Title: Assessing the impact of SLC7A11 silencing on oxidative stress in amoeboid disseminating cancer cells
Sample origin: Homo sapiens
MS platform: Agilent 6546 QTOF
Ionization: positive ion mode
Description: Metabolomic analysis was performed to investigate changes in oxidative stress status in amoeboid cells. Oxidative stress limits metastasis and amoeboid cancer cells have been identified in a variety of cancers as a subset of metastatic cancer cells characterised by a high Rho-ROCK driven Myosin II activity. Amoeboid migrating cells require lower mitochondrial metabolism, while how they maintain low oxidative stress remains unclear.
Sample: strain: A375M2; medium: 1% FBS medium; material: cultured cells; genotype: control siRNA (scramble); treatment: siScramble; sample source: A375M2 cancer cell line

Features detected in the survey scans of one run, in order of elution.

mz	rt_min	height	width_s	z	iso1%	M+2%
542.318	18.88	6.3e3	7	-	-	-
559.888	18.88	4.7e3	20	-	-	-
487.227	18.90	6.1e3	9	-	-	-
563.373	18.90	4.6e3	11	-	-	-
481.401	18.92	6.5e3	8	1	47	-
544.298	18.92	5.6e3	16	1	44	-
761.390	18.93	2.4e4	6	1	47	16
885.517	18.93	1.4e4	6	1	55	-
901.512	18.93	1.3e4	5	1	68	24
547.249	18.93	1.1e4	5	-	-	-
119.085	18.93	9.9e3	5	-	-	-
387.089	18.93	8.1e3	7	-	-	-
408.181	18.93	7.8e3	6	-	-	-
666.234	18.93	6.6e3	4	-	-	-
734.222	18.93	6.3e3	6	-	-	-
347.181	18.95	1.9e4	5	1	21	-
761.411	18.95	5.3e3	6	-	-	-
519.347	18.95	5.0e3	9	-	-	-
369.382	18.97	9.3e3	13	1	29	-
268.299	18.97	5.3e3	5	-	-	-
351.029	18.97	4.8e3	10	-	-	-
1053.810	18.97	4.5e3	23	-	-	-
589.250	18.98	5.2e3	5	-	-	-
475.322	19.00	1.4e4	9	1	31	-
251.124	19.00	1.0e4	7	-	-	-
457.151	19.00	9.3e3	5	1	43	-
504.277	19.00	8.4e3	7	1	34	-
498.305	19.00	4.7e3	8	-	-	-
435.170	19.02	1.0e4	6	-	-	-
337.118	19.02	5.3e3	5	-	-	-
556.399	19.02	5.1e3	9	-	-	-
1070.786	19.02	4.7e3	11	-	-	-
329.170	19.02	4.5e3	10	-	-	-
437.212	19.03	9.6e3	8	1	31	-
333.313	19.03	6.8e3	48	-	-	-
607.239	19.03	5.7e3	5	-	-	-
470.368	19.03	4.7e3	7	-	-	-
311.293	19.05	2.0e4	5	1	23	-
556.454	19.05	1.0e4	6	-	-	-
426.340	19.05	9.1e3	7	-	-	-
557.456	19.05	6.2e3	8	-	-	-
451.191	19.07	5.8e3	4	-	-	-
382.314	19.08	8.7e3	8	-	-	-
472.228	19.08	7.6e3	5	-	-	-
313.234	19.08	7.6e3	6	-	-	-
200.200	19.08	6.4e3	6	-	-	-
409.235	19.08	5.8e3	6	-	-	-
365.287	19.08	5.7e3	8	-	-	-
659.255	19.08	5.5e3	5	-	-	-
241.176	19.10	9.4e3	6	-	-	-
540.352	19.10	5.7e3	17	2	49	-
540.404	19.10	5.4e3	15	-	-	-
539.316	19.12	9.8e3	7	1	39	-
255.192	19.12	9.2e3	6	-	-	-
354.407	19.12	9.2e3	5	-	-	-
321.262	19.12	7.4e3	6	-	-	-
388.359	19.12	5.1e3	45	-	-	-
642.236	19.13	1.5e4	6	1	32	-
1081.544	19.13	9.9e3	5	1	67	-
509.225	19.13	9.0e3	6	1	37	-
576.462	19.13	8.8e3	41	-	-	-
1059.562	19.13	6.9e3	5	1	55	-
358.348	19.13	6.9e3	16	-	-	-
1103.521	19.13	6.7e3	4	1	67	-
568.239	19.13	6.1e3	5	-	-	-
778.208	19.13	5.4e3	7	-	-	-
428.372	19.13	5.4e3	15	1	46	-
1086.793	19.13	4.8e3	13	1	58	-
397.139	19.13	4.6e3	7	-	-	-
846.196	19.13	4.5e3	7	-	-	-
590.453	19.15	2.3e4	19	1	37	12
351.176	19.15	1.9e4	15	-	-	-
710.223	19.15	9.5e3	7	1	29	-
611.242	19.15	7.3e3	4	-	-	-
691.260	19.15	5.2e3	4	-	-	-
618.313	19.17	2.2e4	7	1	44	11
439.228	19.17	1.5e4	14	1	37	-
713.331	19.17	6.3e3	12	-	-	-
596.331	19.18	1.6e4	8	1	42	-
686.301	19.18	5.0e3	6	-	-	-
549.229	19.20	5.0e3	5	-	-	-
199.111	19.20	4.7e3	4	-	-	-
570.382	19.22	7.1e3	26	-	-	-
943.663	19.22	6.2e3	6	-	-	-
465.243	19.23	1.3e4	6	1	29	-
540.445	19.23	5.1e3	14	-	-	-
780.546	19.23	4.8e3	55	-	-	-
636.350	19.25	4.6e3	14	-	-	-
584.474	19.25	4.6e3	8	-	-	-
320.225	19.25	4.6e3	15	-	-	-
497.218	19.27	1.1e4	5	1	36	-
556.399	19.27	6.4e3	21	-	-	-
409.217	19.27	5.9e3	7	-	-	-
225.147	19.27	4.5e3	52	-	-	-
451.228	19.28	2.4e4	6	1	19	-
245.152	19.28	9.9e3	15	-	-	-
363.176	19.28	6.0e3	6	-	-	-
843.364	19.28	5.7e3	8	1	65	-
444.401	19.30	6.7e3	7	-	-	-
467.202	19.30	4.9e3	4	-	-	-
837.341	19.32	6.2e3	5	1	57	-
157.100	19.33	8.2e3	6	-	-	-
185.131	19.33	6.6e3	7	-	-	-
105.069	19.33	4.7e3	14	-	-	-
209.095	19.35	1.8e4	6	-	-	-
305.173	19.35	1.8e4	11	-	-	-
865.538	19.35	1.7e4	5	1	51	27
243.134	19.35	1.3e4	6	-	-	-
381.144	19.35	8.5e3	9	-	-	-
881.530	19.35	5.2e3	5	1	87	-
509.433	19.37	5.2e3	10	-	-	-
639.296	19.37	5.0e3	6	-	-	-
876.563	19.37	4.9e3	33	-	-	-
367.107	19.37	4.5e3	5	-	-	-
589.403	19.38	7.6e3	12	-	-	-
633.431	19.38	7.1e3	26	-	-	-
793.315	19.38	6.8e3	6	-	-	-
333.314	19.38	5.2e3	29	-	-	-
590.424	19.38	4.8e3	37	-	-	-
373.214	19.38	4.8e3	5	-	-	-
758.563	19.38	4.7e3	22	-	-	-
143.085	19.40	1.8e4	9	1	14	-
343.128	19.40	8.7e3	14	-	-	-
199.111	19.42	1.7e4	8	-	-	-
128.061	19.42	8.6e3	12	-	-	-
171.116	19.42	6.9e3	7	-	-	-
219.173	19.42	5.5e3	8	-	-	-
231.137	19.42	5.3e3	10	-	-	-
521.202	19.42	5.2e3	5	-	-	-
102.127	19.42	4.8e3	72	-	-	-
227.105	19.43	1.3e4	7	-	-	-
413.191	19.43	1.0e4	5	-	-	-
259.131	19.43	8.7e3	6	-	-	-
435.197	19.43	7.6e3	6	-	-	-
589.252	19.43	6.3e3	5	-	-	-
495.296	19.43	6.2e3	39	-	-	-
129.069	19.43	6.0e3	6	-	-	-
415.282	19.45	1.6e4	7	1	29	-
662.301	19.45	1.0e4	8	1	34	-
419.201	19.45	8.2e3	10	-	-	-
533.413	19.45	5.9e3	8	-	-	-
291.192	19.45	5.6e3	16	-	-	-
564.335	19.47	1.4e4	14	1	55	-
535.240	19.47	1.1e4	7	1	27	-
668.250	19.47	5.8e3	5	-	-	-
584.484	19.48	1.3e4	5	1	45	-
1086.786	19.48	6.2e3	13	1	45	-
795.543	19.48	5.5e3	20	1	61	-
189.126	19.50	9.7e3	7	-	-	-
477.208	19.50	6.3e3	5	-	-	-
249.183	19.52	2.0e4	7	-	-	-
313.233	19.52	1.6e4	24	1	20	-
315.190	19.53	5.8e3	15	-	-	-
562.321	19.55	5.9e3	6	-	-	-
270.241	19.55	5.7e3	5	-	-	-
969.663	19.55	5.5e3	27	-	-	-
916.778	19.55	5.0e3	15	-	-	-
562.316	19.57	6.0e3	7	-	-	-
837.342	19.57	5.7e3	7	-	-	-
318.238	19.57	4.7e3	14	-	-	-
457.275	19.58	9.8e3	6	-	-	-
540.405	19.58	6.5e3	23	-	-	-
471.289	19.60	1.0e4	10	1	38	-
577.201	19.60	9.4e3	5	-	-	-
556.272	19.60	9.0e3	5	-	-	-
471.291	19.62	9.1e3	12	1	41	-
315.134	19.63	2.4e4	7	1	18	-
277.178	19.63	2.4e4	7	1	25	-
435.196	19.63	1.6e4	6	1	36	-
575.332	19.63	1.3e4	6	1	38	-
179.106	19.63	1.1e4	8	-	-	-
595.240	19.63	9.0e3	6	1	34	-
322.236	19.63	8.3e3	10	-	-	-
367.149	19.63	6.7e3	6	-	-	-
175.111	19.63	6.6e3	8	-	-	-
133.101	19.63	5.2e3	13	-	-	-
105.069	19.63	4.9e3	8	-	-	-
165.054	19.63	4.6e3	7	-	-	-
927.386	19.63	4.6e3	7	1	64	-
415.207	19.65	1.2e4	6	-	-	-
845.517	19.65	6.7e3	5	-	-	-
473.341	19.65	4.7e3	67	-	-	-
209.152	19.67	5.7e3	10	-	-	-
575.213	19.67	5.4e3	5	-	-	-
570.313	19.68	7.9e3	13	1	41	-
773.359	19.68	6.5e3	5	-	-	-
767.343	19.68	4.9e3	6	-	-	-
733.553	19.68	4.7e3	29	-	-	-
460.412	19.70	8.3e3	6	-	-	-
548.331	19.70	6.1e3	12	-	-	-
367.165	19.70	5.1e3	18	-	-	-
939.589	19.70	4.8e3	25	1	74	-
381.144	19.72	1.4e4	7	1	36	-
801.492	19.72	7.5e3	6	1	60	-
571.220	19.72	6.6e3	4	-	-	-
365.113	19.72	5.9e3	4	-	-	-
841.349	19.72	5.2e3	9	-	-	-
796.534	19.72	4.7e3	5	1	61	60
926.645	19.72	4.7e3	17	-	-	-
539.212	19.72	4.7e3	6	-	-	-
